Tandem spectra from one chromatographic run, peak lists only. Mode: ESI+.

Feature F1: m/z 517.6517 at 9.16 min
233.1156 100
515.3424 59
245.0456 51
485.2790 50
515.2668 48
245.9498 47
181.1179 44
242.9229 43
315.0059 43
307.2560 41
270.9807 40
90.9728 39
515.4071 38
331.1667 37
428.4678 37
382.2941 35
243.9542 33
422.8886 33

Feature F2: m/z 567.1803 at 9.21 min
227.0295 100
431.0649 100
363.0542 51
159.0207 43
499.0657 42
565.6171 42
547.7349 30
427.9964 26
510.2885 26
542.8042 25
299.0747 25
474.7400 25
525.6152 24
548.5270 24
266.0566 23
331.0115 23
286.7522 23
525.3095 23

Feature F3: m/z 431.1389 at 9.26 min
227.0303 100
429.4133 24
225.9301 20
293.0645 20
320.9717 16
415.3965 13
228.0263 13
363.0498 13
229.0248 11
429.3308 11
136.0227 11
159.0140 11
297.0745 10
365.0084 10
429.3720 10
220.1907 10
227.0713 9
295.0370 9

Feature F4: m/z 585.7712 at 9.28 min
226.9801 100
271.0209 72
403.3055 63
315.0628 60
527.5532 59
284.9784 56
583.3703 56
405.2821 55
521.2463 55
430.4305 51
297.1385 50
384.0819 50
582.9282 50
582.5284 49
428.9703 46
583.0332 46
243.9816 45
271.0701 45

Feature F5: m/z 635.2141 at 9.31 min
226.9513 100
633.4158 68
430.9085 66
498.9009 40
362.9260 33
566.8826 32
569.3057 24
568.9025 21
608.7358 20
617.9904 19
620.1539 19
296.8944 18
567.8925 18
226.9793 18
499.9262 17
633.3497 17
158.9627 16
294.9365 16

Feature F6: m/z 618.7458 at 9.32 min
226.9521 100
615.8384 65
265.9615 61
599.3734 59
209.0432 53
616.9548 52
135.0004 49
286.9462 48
583.7563 48
615.9619 48
205.0520 47
279.7086 47
430.8904 46
437.8699 46
239.2018 45
351.0403 45
611.6188 45
156.9419 44

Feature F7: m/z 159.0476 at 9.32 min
145.0731 100
146.0882 53
156.9917 50
90.9703 48
131.0680 41
118.0633 35
143.9632 35
145.0970 13

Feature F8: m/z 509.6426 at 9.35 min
507.3205 100
133.0940 30
432.4983 30
507.7970 29
276.9365 27
308.9372 24
184.9229 23
507.3814 23
504.3113 22
371.1613 21
439.7535 21
425.1802 21
393.8585 19
506.3958 19
368.9177 18
403.3330 18
265.9598 16
271.9755 14

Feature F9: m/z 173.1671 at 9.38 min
105.0354 100
130.1676 91
171.0633 87
158.0961 82
161.1173 82
160.1062 74
171.0815 65
146.1898 63
159.1031 63

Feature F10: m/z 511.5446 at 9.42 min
142.9353 100
508.5807 65
469.3186 48
299.2164 33
509.2644 33
100.8987 30
142.9555 29
226.9462 29
466.8615 28
309.9990 28
476.2160 27
443.3175 26
243.9341 25
374.9174 25
470.3461 25
441.2921 23
265.9688 22
306.8889 22

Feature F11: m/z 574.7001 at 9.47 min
451.3724 100
571.3923 100
551.0381 98
571.8901 90
300.9985 89
214.1406 87
356.2725 87
315.2339 84
329.3286 79
540.3660 77
281.9501 76
570.9351 76
270.9699 74
238.9040 71
175.8592 66
129.9840 65
425.1078 65
572.4186 61

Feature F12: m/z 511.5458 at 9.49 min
142.9388 100
310.0029 39
450.8195 36
226.9474 34
270.9703 30
131.0253 29
249.1802 28
317.0139 27
473.2338 26
509.2816 26
311.0162 25
243.9282 24
443.9342 23
314.2530 23
508.2135 23
129.9865 22
425.1701 22
416.8332 21

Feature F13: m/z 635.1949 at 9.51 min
498.8983 100
362.9233 93
226.9478 88
158.9653 60
430.9174 58
632.3375 51
566.8881 42
633.4648 36
613.6983 35
149.0984 31
189.1603 31
569.3121 30
633.4796 30
498.2228 28
632.4455 27
633.4267 27
463.4963 25
135.0018 24

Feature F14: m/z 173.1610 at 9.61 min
131.0687 100
163.0914 98
147.0987 88
86.8936 50

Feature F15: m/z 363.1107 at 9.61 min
226.9516 100
158.9631 48
360.9456 24
90.9821 22
227.9520 19
167.9888 16
361.1363 16
361.2141 12
98.9478 11
316.7626 11
229.2636 11
331.6589 8
335.3217 4

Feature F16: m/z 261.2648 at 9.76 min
252.7607 100
124.9388 71
259.1114 66
171.9939 62
259.0727 52
187.0591 32
134.9626 16
189.0975 11

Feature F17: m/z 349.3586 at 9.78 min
342.8093 100
102.0008 92
218.1792 82
120.8426 80
147.9996 74
279.1533 74
309.2000 74
347.1443 64
211.0070 57
213.1484 57
201.9270 56
347.1740 51

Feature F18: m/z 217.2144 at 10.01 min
201.0012 100
164.9361 71
77.9233 57
200.8771 57
127.0159 47

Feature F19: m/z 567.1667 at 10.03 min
226.9490 100
362.9243 96
430.9151 31
294.9314 24
555.1009 24
294.9554 20
110.0662 19
75.0160 19
537.3784 17
564.6017 17
366.8516 16
499.9043 16
521.7780 16
210.8518 15
273.1529 15
432.1819 15
430.0171 15
432.9061 15

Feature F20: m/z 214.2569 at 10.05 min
212.1718 100
199.8582 92
99.0410 86
199.1163 86

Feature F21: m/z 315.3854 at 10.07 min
313.1184 100
313.3509 86
277.2130 81
209.8274 65

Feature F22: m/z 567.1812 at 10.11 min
226.9485 100
430.9090 79
294.9375 56
362.9204 51
158.9678 46
363.9333 24
431.9103 20
565.3618 19
265.9620 18
534.3553 18
364.9248 18
120.9893 17
565.2788 17
430.7301 16
432.9216 14
226.9159 14
226.8710 13
371.6646 13

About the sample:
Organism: Homo sapiens
Instrument: maXis
Sample: extract: ethanol-water (1:1); material: skin swab; method: electrospray ionization (positive), C18 reverse phase, maXis Impact; clinical group: healthy
Data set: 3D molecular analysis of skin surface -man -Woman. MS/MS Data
